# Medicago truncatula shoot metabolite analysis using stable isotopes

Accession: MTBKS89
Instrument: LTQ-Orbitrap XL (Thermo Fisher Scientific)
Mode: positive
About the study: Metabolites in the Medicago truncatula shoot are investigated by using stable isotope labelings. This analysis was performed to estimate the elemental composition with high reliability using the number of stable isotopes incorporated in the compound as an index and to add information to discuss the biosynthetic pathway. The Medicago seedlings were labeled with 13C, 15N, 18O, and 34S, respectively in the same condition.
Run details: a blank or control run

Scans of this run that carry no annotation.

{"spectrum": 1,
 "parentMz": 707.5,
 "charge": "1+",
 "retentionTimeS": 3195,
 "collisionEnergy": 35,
 "mz_array": [377.3, 378.4, 417.5, 449.1, 451.5, 477.9, 576.9, 595.3, 646.9, 647.7, 649.6, 653.6, 669.4, 670.7, 671.4, 672.5, 687.2, 688.5, 689.5, 690.6, 691.6, 705.8],
 "intensity_array": [957, 474, 105, 93, 92, 106, 80, 83, 203, 95, 93, 190, 131, 185, 264, 128, 207, 236, 1000, 476, 568, 152]}

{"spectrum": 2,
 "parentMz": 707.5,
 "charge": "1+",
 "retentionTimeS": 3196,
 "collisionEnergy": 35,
 "mz_array": [377.4, 378.3, 379.4, 457.5, 481.6, 567.7, 611.5, 623.6, 690.8, 691.6, 692.6],
 "intensity_array": [100, 83, 101, 41, 42, 45, 41, 44, 182, 1000, 127]}

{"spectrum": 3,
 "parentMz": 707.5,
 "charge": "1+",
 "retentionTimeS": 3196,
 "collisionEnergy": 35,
 "mz_array": [377.3, 378.4, 379.5, 647.9, 663.1, 689.6, 690.6, 691.6],
 "intensity_array": [1000, 209, 54, 70, 42, 457, 229, 688]}

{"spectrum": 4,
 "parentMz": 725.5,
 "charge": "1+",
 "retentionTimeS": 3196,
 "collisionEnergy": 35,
 "mz_array": [469.4, 539.6, 541.4, 553.5, 567.5, 581.5, 583.5, 595.6, 597.7, 609.6, 611.6, 613.0, 613.6, 623.5, 625.6, 627.7, 637.5, 639.7, 679.4, 680.4, 706.5, 707.6],
 "intensity_array": [130, 71, 72, 127, 109, 85, 70, 131, 67, 73, 115, 194, 281, 138, 173, 111, 170, 78, 345, 180, 385, 1000]}

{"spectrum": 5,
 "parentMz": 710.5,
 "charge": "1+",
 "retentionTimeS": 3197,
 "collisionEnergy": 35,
 "mz_array": [303.4, 379.3, 595.5, 691.6, 692.6, 693.6],
 "intensity_array": [47, 121, 45, 1000, 619, 63]}

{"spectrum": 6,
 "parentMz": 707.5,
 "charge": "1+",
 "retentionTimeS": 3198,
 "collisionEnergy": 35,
 "mz_array": [359.2, 377.3, 378.3, 435.5, 445.4, 533.5, 535.5, 553.5, 562.0, 631.4, 645.7, 646.6, 647.6, 653.4, 661.6, 670.9, 687.6, 688.6, 689.6, 690.8, 691.7, 705.6],
 "intensity_array": [78, 1000, 155, 82, 105, 126, 79, 78, 116, 81, 142, 85, 254, 228, 99, 242, 156, 255, 639, 277, 564, 94]}

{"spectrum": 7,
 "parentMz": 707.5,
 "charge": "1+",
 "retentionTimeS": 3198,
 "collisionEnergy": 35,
 "mz_array": [377.3, 378.4, 379.3, 611.6, 690.9, 691.7, 692.6],
 "intensity_array": [134, 82, 143, 58, 201, 1000, 146]}

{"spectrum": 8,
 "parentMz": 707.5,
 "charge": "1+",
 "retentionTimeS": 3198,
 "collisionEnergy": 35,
 "mz_array": [377.3, 378.4, 379.4, 648.5, 649.5, 661.6, 662.7, 672.5, 689.6, 690.6, 691.6, 707.5],
 "intensity_array": [1000, 268, 81, 44, 56, 44, 44, 43, 502, 238, 713, 63]}

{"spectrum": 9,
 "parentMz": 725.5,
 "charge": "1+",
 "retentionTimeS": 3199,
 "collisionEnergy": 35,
 "mz_array": [469.3, 525.4, 539.4, 553.6, 567.4, 581.6, 583.6, 595.5, 597.5, 609.5, 611.5, 612.8, 613.7, 623.5, 625.6, 627.7, 637.6, 639.6, 679.4, 680.4, 706.6, 707.6],
 "intensity_array": [107, 85, 93, 90, 106, 111, 119, 145, 92, 113, 104, 167, 386, 154, 90, 74, 112, 75, 347, 220, 473, 1000]}

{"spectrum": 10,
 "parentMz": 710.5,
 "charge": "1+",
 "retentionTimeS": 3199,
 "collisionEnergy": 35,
 "mz_array": [303.3, 379.4, 651.6, 691.6, 692.6, 693.7],
 "intensity_array": [53, 190, 42, 1000, 584, 77]}

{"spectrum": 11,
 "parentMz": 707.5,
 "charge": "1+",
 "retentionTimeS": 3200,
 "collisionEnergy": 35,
 "mz_array": [377.4, 378.4, 417.4, 477.4, 479.3, 491.4, 532.7, 595.3, 645.7, 646.7, 647.4, 653.4, 659.6, 661.6, 670.0, 671.3, 687.5, 688.6, 689.5, 690.6, 691.6, 705.6],
 "intensity_array": [933, 208, 117, 136, 105, 104, 118, 142, 319, 124, 117, 227, 128, 159, 117, 135, 157, 304, 1000, 251, 212, 298]}

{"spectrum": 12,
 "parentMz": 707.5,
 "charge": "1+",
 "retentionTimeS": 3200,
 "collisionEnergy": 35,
 "mz_array": [377.4, 378.3, 379.3, 597.6, 691.5, 692.6],
 "intensity_array": [70, 60, 109, 67, 1000, 134]}

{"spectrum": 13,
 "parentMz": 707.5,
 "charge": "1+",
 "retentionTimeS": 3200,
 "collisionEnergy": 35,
 "mz_array": [377.3, 378.3, 379.4, 621.4, 623.6, 634.6, 647.7, 648.5, 649.6, 661.6, 663.4, 689.6, 690.9, 691.7, 707.6],
 "intensity_array": [987, 217, 48, 73, 48, 48, 124, 65, 43, 56, 78, 621, 607, 1000, 95]}

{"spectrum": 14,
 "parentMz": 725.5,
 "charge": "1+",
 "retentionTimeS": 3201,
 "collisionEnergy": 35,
 "mz_array": [469.4, 511.3, 525.5, 539.5, 553.5, 567.5, 583.5, 595.5, 597.6, 609.5, 611.5, 612.5, 613.6, 623.6, 625.7, 627.5, 637.4, 639.5, 679.4, 680.4, 706.5, 707.6],
 "intensity_array": [143, 77, 68, 120, 97, 121, 85, 128, 82, 105, 75, 110, 435, 156, 90, 188, 151, 96, 279, 177, 426, 1000]}

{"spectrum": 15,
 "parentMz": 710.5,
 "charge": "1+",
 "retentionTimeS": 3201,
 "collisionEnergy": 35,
 "mz_array": [379.4, 691.6, 692.6, 693.7],
 "intensity_array": [134, 1000, 690, 89]}

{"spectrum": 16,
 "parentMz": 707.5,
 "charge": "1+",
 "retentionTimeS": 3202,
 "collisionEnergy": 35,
 "mz_array": [377.3, 378.4, 575.6, 595.7, 605.3, 609.5, 617.6, 645.6, 646.6, 647.5, 648.6, 653.5, 660.8, 661.7, 671.2, 672.9, 687.7, 688.7, 689.6, 690.6, 691.7, 705.7],
 "intensity_array": [1000, 192, 106, 103, 101, 102, 101, 284, 100, 171, 92, 143, 119, 102, 149, 89, 290, 340, 751, 320, 109, 238]}

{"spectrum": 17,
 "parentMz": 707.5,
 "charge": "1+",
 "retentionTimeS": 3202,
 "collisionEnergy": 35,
 "mz_array": [377.4, 378.5, 379.4, 457.4, 567.5, 597.8, 690.8, 691.6, 692.5],
 "intensity_array": [90, 77, 104, 53, 42, 48, 132, 1000, 159]}

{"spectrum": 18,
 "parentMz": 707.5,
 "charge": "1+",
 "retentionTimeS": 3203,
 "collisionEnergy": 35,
 "mz_array": [377.4, 378.5, 379.3, 426.8, 519.4, 652.6, 661.9, 689.5, 690.7, 691.7, 707.5],
 "intensity_array": [978, 155, 51, 52, 41, 47, 61, 546, 300, 1000, 47]}

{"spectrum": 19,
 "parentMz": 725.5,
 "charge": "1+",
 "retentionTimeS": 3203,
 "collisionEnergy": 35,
 "mz_array": [455.5, 469.4, 525.5, 553.5, 567.6, 581.5, 583.4, 595.5, 597.6, 609.6, 611.6, 612.8, 613.6, 623.5, 625.6, 627.6, 637.7, 651.7, 679.3, 680.4, 706.6, 707.6],
 "intensity_array": [79, 133, 86, 82, 106, 85, 90, 121, 105, 89, 107, 153, 487, 133, 103, 117, 152, 79, 317, 205, 499, 1000]}

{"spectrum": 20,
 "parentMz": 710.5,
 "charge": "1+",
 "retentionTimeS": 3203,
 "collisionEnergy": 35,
 "mz_array": [379.4, 597.6, 691.6, 692.6, 693.6],
 "intensity_array": [111, 43, 1000, 483, 53]}

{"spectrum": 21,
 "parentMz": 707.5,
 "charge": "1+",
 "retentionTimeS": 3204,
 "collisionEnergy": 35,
 "mz_array": [377.4, 378.4, 431.8, 435.3, 447.3, 505.4, 609.7, 645.7, 647.7, 653.6, 659.4, 661.6, 663.7, 670.2, 671.4, 673.4, 687.7, 688.7, 689.6, 690.6, 691.6, 705.8],
 "intensity_array": [1000, 164, 107, 130, 120, 138, 103, 141, 235, 219, 105, 104, 101, 129, 527, 112, 248, 304, 713, 360, 373, 173]}

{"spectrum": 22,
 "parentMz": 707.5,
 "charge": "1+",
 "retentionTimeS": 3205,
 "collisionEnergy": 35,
 "mz_array": [303.4, 377.4, 378.3, 379.4, 597.7, 611.5, 649.2, 690.9, 691.6, 692.5],
 "intensity_array": [49, 82, 69, 91, 79, 79, 46, 246, 1000, 173]}

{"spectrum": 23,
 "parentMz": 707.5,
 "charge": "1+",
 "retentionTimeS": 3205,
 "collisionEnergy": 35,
 "mz_array": [377.4, 378.3, 379.4, 453.4, 533.5, 620.2, 663.6, 689.6, 690.6, 691.6, 692.7],
 "intensity_array": [1000, 133, 62, 44, 45, 50, 54, 507, 295, 814, 51]}

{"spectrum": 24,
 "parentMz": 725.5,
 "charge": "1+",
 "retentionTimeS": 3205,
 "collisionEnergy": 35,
 "mz_array": [455.3, 469.5, 524.5, 539.5, 553.5, 569.6, 581.6, 583.6, 595.5, 597.6, 609.5, 612.9, 613.7, 623.5, 625.3, 627.5, 637.5, 639.6, 679.4, 680.5, 706.7, 707.6],
 "intensity_array": [73, 105, 67, 140, 97, 74, 92, 89, 105, 69, 83, 139, 403, 104, 88, 109, 96, 89, 306, 88, 359, 1000]}

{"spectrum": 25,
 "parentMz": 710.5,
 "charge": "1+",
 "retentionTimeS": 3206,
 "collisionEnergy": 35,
 "mz_array": [379.3, 380.4, 691.6, 692.7, 693.7],
 "intensity_array": [145, 42, 1000, 524, 75]}

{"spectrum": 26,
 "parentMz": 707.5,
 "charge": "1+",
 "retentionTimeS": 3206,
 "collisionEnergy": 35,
 "mz_array": [377.4, 378.3, 379.4, 449.2, 534.8, 594.5, 595.5, 609.3, 630.0, 643.5, 645.8, 646.7, 649.1, 661.6, 662.7, 671.3, 687.7, 689.0, 689.8, 690.7, 691.7, 705.7],
 "intensity_array": [1000, 137, 114, 146, 122, 99, 106, 145, 145, 101, 189, 143, 117, 110, 100, 107, 297, 590, 430, 408, 600, 177]}

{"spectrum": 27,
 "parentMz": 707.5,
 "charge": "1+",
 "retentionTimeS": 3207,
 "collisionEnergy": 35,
 "mz_array": [377.3, 378.3, 379.4, 597.5, 611.6, 690.6, 691.6, 692.7],
 "intensity_array": [89, 75, 116, 65, 44, 119, 1000, 128]}

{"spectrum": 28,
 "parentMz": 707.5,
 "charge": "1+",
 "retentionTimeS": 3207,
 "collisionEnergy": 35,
 "mz_array": [301.3, 377.4, 378.4, 379.4, 437.3, 455.4, 489.5, 507.5, 576.4, 579.8, 595.5, 644.7, 661.7, 663.5, 689.7, 690.8, 691.7],
 "intensity_array": [47, 1000, 234, 57, 60, 43, 42, 50, 47, 48, 63, 47, 75, 76, 416, 451, 984]}

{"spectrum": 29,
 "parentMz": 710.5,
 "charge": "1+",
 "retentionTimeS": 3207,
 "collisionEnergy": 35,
 "mz_array": [379.4, 691.5, 692.6, 693.6],
 "intensity_array": [93, 1000, 585, 50]}

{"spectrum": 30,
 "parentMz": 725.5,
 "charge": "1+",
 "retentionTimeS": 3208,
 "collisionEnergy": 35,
 "mz_array": [469.5, 510.4, 539.4, 553.5, 567.5, 569.6, 581.6, 583.5, 595.6, 597.5, 609.6, 611.4, 612.6, 613.6, 623.5, 625.6, 627.7, 637.5, 679.4, 680.3, 706.7, 707.6],
 "intensity_array": [165, 77, 90, 90, 136, 86, 69, 101, 162, 120, 155, 92, 127, 420, 156, 144, 132, 180, 241, 138, 504, 1000]}

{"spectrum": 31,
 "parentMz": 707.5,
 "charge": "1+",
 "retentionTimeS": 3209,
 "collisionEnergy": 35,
 "mz_array": [341.2, 376.8, 377.5, 378.5, 395.2, 423.4, 503.8, 605.4, 609.5, 619.1, 645.7, 646.5, 647.7, 653.3, 659.6, 671.4, 687.5, 688.8, 689.7, 690.5, 691.6, 705.6],
 "intensity_array": [105, 166, 639, 216, 137, 137, 102, 118, 183, 96, 217, 122, 220, 218, 154, 312, 254, 423, 1000, 186, 391, 174]}

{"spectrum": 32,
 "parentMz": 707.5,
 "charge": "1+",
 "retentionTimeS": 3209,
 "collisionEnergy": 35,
 "mz_array": [377.4, 378.4, 379.4, 597.6, 609.6, 611.6, 651.4, 690.7, 691.6, 692.5],
 "intensity_array": [82, 41, 102, 74, 44, 44, 44, 169, 1000, 117]}

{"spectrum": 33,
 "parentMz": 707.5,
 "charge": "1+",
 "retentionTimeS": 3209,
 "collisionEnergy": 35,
 "mz_array": [377.3, 378.5, 379.4, 479.4, 595.5, 607.5, 647.4, 689.6, 690.8, 691.6],
 "intensity_array": [1000, 115, 94, 61, 47, 57, 46, 508, 327, 830]}

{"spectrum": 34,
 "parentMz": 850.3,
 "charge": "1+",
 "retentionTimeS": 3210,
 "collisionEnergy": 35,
 "mz_array": [281.2, 325.3, 355.1, 445.0, 482.3, 502.8, 519.1, 569.5, 647.3, 675.7, 677.8, 719.2, 765.5, 769.9, 789.9, 791.5, 804.1, 805.0, 813.5, 814.8, 831.6, 832.6],
 "intensity_array": [200, 178, 673, 303, 146, 176, 151, 149, 154, 256, 140, 160, 244, 135, 135, 160, 184, 158, 222, 630, 1000, 261]}

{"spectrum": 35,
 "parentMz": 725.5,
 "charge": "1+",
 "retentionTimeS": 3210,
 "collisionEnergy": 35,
 "mz_array": [469.1, 511.4, 524.2, 539.6, 553.4, 567.5, 581.5, 583.6, 595.4, 609.5, 611.5, 612.9, 613.6, 623.5, 625.5, 627.6, 637.6, 639.6, 679.2, 680.3, 706.7, 707.6],
 "intensity_array": [114, 86, 88, 121, 136, 106, 123, 92, 120, 111, 133, 131, 404, 168, 114, 110, 161, 97, 195, 102, 520, 1000]}

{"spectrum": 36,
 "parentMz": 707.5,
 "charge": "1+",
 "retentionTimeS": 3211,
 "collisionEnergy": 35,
 "mz_array": [371.2, 377.3, 378.4, 491.2, 519.7, 559.6, 617.8, 633.3, 645.7, 646.8, 647.7, 653.3, 661.6, 663.4, 671.1, 672.3, 687.6, 688.7, 689.7, 690.7, 691.7, 705.9],
 "intensity_array": [100, 1000, 152, 94, 88, 104, 95, 136, 130, 220, 142, 168, 132, 134, 120, 121, 233, 414, 547, 375, 521, 230]}

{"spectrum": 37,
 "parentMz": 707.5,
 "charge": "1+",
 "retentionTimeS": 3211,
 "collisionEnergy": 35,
 "mz_array": [377.3, 378.4, 379.4, 597.5, 611.5, 690.6, 691.6, 692.7],
 "intensity_array": [64, 67, 139, 75, 52, 102, 1000, 177]}

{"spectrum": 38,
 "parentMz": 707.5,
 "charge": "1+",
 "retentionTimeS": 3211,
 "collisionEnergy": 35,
 "mz_array": [377.3, 378.4, 379.5, 451.3, 467.3, 507.5, 595.6, 620.5, 622.5, 623.3, 633.5, 647.6, 648.6, 661.5, 662.5, 689.6, 690.6, 691.6],
 "intensity_array": [1000, 206, 89, 41, 53, 103, 43, 42, 44, 92, 42, 112, 52, 78, 43, 543, 396, 907]}

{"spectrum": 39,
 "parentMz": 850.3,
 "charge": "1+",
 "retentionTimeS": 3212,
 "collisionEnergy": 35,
 "mz_array": [267.1, 281.2, 325.0, 355.2, 371.0, 428.8, 444.7, 445.3, 482.6, 489.5, 502.9, 576.5, 589.4, 605.3, 669.6, 733.5, 757.6, 787.6, 813.7, 814.7, 831.6, 832.6],
 "intensity_array": [108, 113, 140, 1000, 202, 160, 157, 129, 113, 162, 131, 290, 115, 190, 100, 146, 109, 132, 170, 663, 255, 120]}

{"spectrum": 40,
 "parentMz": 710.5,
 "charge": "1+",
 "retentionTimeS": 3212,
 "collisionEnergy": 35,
 "mz_array": [379.3, 567.6, 595.6, 691.6, 692.6],
 "intensity_array": [107, 42, 46, 1000, 550]}

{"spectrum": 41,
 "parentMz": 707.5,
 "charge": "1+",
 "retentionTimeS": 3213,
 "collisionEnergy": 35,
 "mz_array": [377.3, 378.5, 409.5, 515.6, 533.7, 547.1, 577.5, 592.5, 595.6, 609.6, 631.7, 643.6, 645.5, 649.7, 653.5, 661.4, 671.5, 688.6, 689.5, 690.6, 691.7, 706.0],
 "intensity_array": [1000, 128, 109, 124, 112, 123, 131, 107, 134, 111, 115, 125, 177, 98, 245, 151, 177, 190, 520, 392, 851, 124]}

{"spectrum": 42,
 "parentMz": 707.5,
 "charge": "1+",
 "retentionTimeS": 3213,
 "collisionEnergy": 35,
 "mz_array": [377.2, 378.4, 379.3, 457.4, 595.6, 597.7, 611.7, 691.0, 691.6, 692.7],
 "intensity_array": [56, 81, 83, 51, 40, 60, 48, 284, 1000, 168]}

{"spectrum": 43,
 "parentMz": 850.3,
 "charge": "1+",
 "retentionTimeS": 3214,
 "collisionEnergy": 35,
 "mz_array": [281.2, 341.1, 355.2, 371.1, 429.0, 444.9, 503.0, 521.7, 571.5, 589.3, 659.5, 675.8, 692.0, 733.6, 749.8, 761.7, 764.7, 789.4, 814.1, 814.9, 831.7, 832.6],
 "intensity_array": [291, 185, 1000, 202, 139, 138, 123, 94, 99, 127, 164, 136, 103, 187, 100, 164, 116, 278, 323, 658, 262, 198]}

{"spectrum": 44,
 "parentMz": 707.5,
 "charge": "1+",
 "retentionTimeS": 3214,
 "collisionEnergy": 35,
 "mz_array": [377.3, 378.4, 379.4, 439.3, 519.6, 537.5, 577.1, 609.6, 619.8, 623.5, 647.1, 648.7, 651.4, 675.6, 689.6, 690.5, 691.6, 692.6],
 "intensity_array": [1000, 246, 105, 61, 43, 48, 41, 45, 41, 45, 67, 91, 42, 55, 515, 217, 991, 53]}

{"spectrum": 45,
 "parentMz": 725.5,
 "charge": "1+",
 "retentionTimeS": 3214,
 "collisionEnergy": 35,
 "mz_array": [469.3, 539.5, 553.5, 567.5, 569.6, 581.5, 595.6, 597.6, 609.6, 611.4, 612.8, 613.6, 623.5, 627.5, 637.6, 639.6, 651.6, 653.5, 679.3, 680.5, 706.6, 707.6],
 "intensity_array": [161, 83, 100, 102, 75, 115, 187, 83, 102, 112, 149, 391, 158, 173, 108, 92, 79, 93, 155, 83, 497, 1000]}

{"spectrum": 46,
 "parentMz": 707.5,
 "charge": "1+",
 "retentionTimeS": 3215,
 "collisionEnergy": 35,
 "mz_array": [377.4, 378.3, 405.5, 435.5, 593.6, 595.5, 607.3, 617.7, 619.0, 633.3, 645.5, 647.5, 648.4, 653.6, 661.6, 671.2, 687.7, 688.6, 689.6, 690.6, 691.5, 705.6],
 "intensity_array": [1000, 166, 108, 80, 82, 89, 81, 103, 83, 170, 146, 165, 123, 119, 144, 225, 368, 297, 672, 215, 411, 190]}

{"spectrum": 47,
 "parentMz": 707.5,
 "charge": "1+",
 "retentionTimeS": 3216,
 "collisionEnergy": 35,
 "mz_array": [377.4, 378.3, 379.2, 597.6, 611.5, 623.4, 691.5, 692.6],
 "intensity_array": [72, 49, 85, 46, 56, 45, 1000, 107]}

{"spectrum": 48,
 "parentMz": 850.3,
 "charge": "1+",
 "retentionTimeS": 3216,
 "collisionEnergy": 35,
 "mz_array": [281.2, 325.1, 333.5, 341.1, 355.2, 429.0, 445.0, 502.9, 593.6, 603.6, 617.7, 637.2, 661.7, 717.6, 719.6, 764.5, 789.7, 814.0, 814.8, 831.6, 832.6, 849.9],
 "intensity_array": [122, 143, 60, 130, 345, 239, 127, 107, 73, 65, 65, 78, 98, 77, 107, 83, 73, 97, 1000, 216, 99, 73]}

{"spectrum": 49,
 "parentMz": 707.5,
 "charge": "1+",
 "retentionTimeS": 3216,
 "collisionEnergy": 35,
 "mz_array": [377.3, 378.3, 379.3, 429.3, 438.5, 475.5, 507.8, 524.5, 549.6, 581.4, 595.5, 623.5, 636.5, 645.4, 661.7, 662.8, 666.2, 689.0, 689.7, 690.7, 691.7, 707.5],
 "intensity_array": [898, 322, 179, 52, 47, 46, 56, 42, 59, 75, 47, 42, 62, 48, 90, 78, 41, 85, 417, 536, 1000, 44]}

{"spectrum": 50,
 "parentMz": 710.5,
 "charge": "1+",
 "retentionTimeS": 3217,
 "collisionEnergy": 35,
 "mz_array": [303.3, 379.4, 595.6, 691.6, 692.6, 693.7],
 "intensity_array": [50, 114, 48, 1000, 561, 53]}

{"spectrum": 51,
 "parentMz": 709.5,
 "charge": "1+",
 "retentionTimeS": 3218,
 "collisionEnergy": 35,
 "mz_array": [303.4, 377.3, 378.3, 379.3, 457.3, 595.6, 597.8, 611.5, 623.3, 647.6, 663.4, 665.5, 689.5, 690.8, 691.7, 692.6],
 "intensity_array": [49, 256, 74, 125, 58, 68, 89, 43, 56, 44, 57, 43, 190, 229, 1000, 495]}

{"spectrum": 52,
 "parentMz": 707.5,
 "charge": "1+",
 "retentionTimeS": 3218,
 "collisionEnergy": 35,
 "mz_array": [319.3, 376.7, 377.3, 378.3, 477.8, 507.4, 535.5, 593.3, 595.5, 619.4, 635.5, 647.6, 649.4, 661.2, 679.7, 688.8, 689.6, 690.7, 691.6],
 "intensity_array": [43, 145, 1000, 151, 42, 49, 41, 42, 56, 66, 45, 54, 43, 94, 44, 171, 753, 85, 53]}

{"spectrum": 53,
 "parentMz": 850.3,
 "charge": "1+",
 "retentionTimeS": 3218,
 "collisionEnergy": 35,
 "mz_array": [267.2, 281.2, 327.0, 341.2, 355.0, 371.2, 429.1, 445.0, 503.2, 519.0, 577.1, 645.6, 661.5, 670.8, 691.6, 705.5, 803.6, 805.4, 813.7, 814.7, 831.6, 832.6],
 "intensity_array": [127, 351, 95, 260, 1000, 367, 249, 180, 173, 147, 174, 158, 120, 99, 96, 117, 167, 131, 135, 808, 481, 99]}

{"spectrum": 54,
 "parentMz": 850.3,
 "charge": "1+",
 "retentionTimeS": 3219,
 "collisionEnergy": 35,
 "mz_array": [281.2, 282.2, 355.1, 356.2, 371.3, 435.1, 449.6, 489.3, 501.4, 503.6, 513.4, 637.6, 642.9, 675.3, 703.6, 765.6, 792.5, 793.6, 805.4, 815.6, 832.9, 833.7],
 "intensity_array": [115, 119, 300, 348, 237, 134, 135, 124, 165, 395, 126, 122, 125, 161, 263, 174, 130, 295, 266, 1000, 302, 440]}

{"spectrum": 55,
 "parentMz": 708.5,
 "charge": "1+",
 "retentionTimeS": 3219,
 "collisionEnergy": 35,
 "mz_array": [377.3, 378.3, 379.4, 595.4, 623.6, 647.6, 661.3, 663.4, 689.6, 690.7, 691.6, 692.8],
 "intensity_array": [1000, 239, 84, 83, 45, 70, 56, 48, 493, 493, 827, 126]}

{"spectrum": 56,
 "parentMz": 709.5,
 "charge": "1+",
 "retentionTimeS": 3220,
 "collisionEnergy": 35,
 "mz_array": [303.4, 377.3, 378.3, 379.3, 457.4, 567.5, 595.4, 597.5, 609.6, 611.7, 623.4, 637.6, 661.8, 689.6, 690.9, 691.8, 692.7],
 "intensity_array": [40, 242, 46, 143, 44, 47, 66, 91, 40, 48, 67, 44, 42, 173, 252, 1000, 419]}

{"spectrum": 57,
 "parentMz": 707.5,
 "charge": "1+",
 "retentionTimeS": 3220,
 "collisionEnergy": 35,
 "mz_array": [377.3, 378.3, 423.3, 449.5, 453.8, 455.2, 461.6, 463.4, 537.3, 561.5, 565.6, 595.6, 609.4, 632.5, 633.5, 646.6, 649.5, 661.5, 688.3, 689.6, 690.5, 691.6],
 "intensity_array": [1000, 168, 54, 43, 50, 44, 51, 48, 58, 61, 70, 64, 109, 53, 50, 53, 88, 131, 117, 677, 142, 75]}

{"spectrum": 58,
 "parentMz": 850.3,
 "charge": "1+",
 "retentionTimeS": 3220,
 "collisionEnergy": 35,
 "mz_array": [251.0, 267.0, 281.2, 339.5, 355.2, 370.9, 429.2, 445.0, 503.0, 547.7, 576.7, 603.4, 650.7, 731.6, 750.7, 761.7, 775.7, 785.9, 814.0, 814.6, 831.6, 832.7],
 "intensity_array": [195, 167, 346, 124, 1000, 253, 192, 326, 297, 178, 132, 133, 150, 176, 151, 123, 191, 161, 252, 794, 327, 167]}

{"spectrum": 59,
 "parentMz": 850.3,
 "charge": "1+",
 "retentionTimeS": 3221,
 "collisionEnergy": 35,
 "mz_array": [281.2, 342.2, 355.1, 356.2, 371.3, 427.4, 429.2, 445.4, 474.8, 514.6, 576.8, 637.3, 663.7, 765.6, 789.6, 792.7, 793.5, 805.6, 814.8, 815.7, 832.8, 833.6],
 "intensity_array": [158, 191, 474, 163, 160, 111, 195, 263, 135, 130, 164, 250, 115, 113, 163, 143, 125, 120, 110, 1000, 257, 289]}

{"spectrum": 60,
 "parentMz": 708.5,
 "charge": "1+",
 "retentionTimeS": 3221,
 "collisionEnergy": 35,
 "mz_array": [377.3, 378.3, 379.2, 577.6, 593.6, 647.6, 648.4, 650.3, 661.7, 663.6, 689.6, 690.8, 691.7],
 "intensity_array": [1000, 312, 104, 52, 50, 41, 64, 42, 50, 97, 699, 413, 500]}
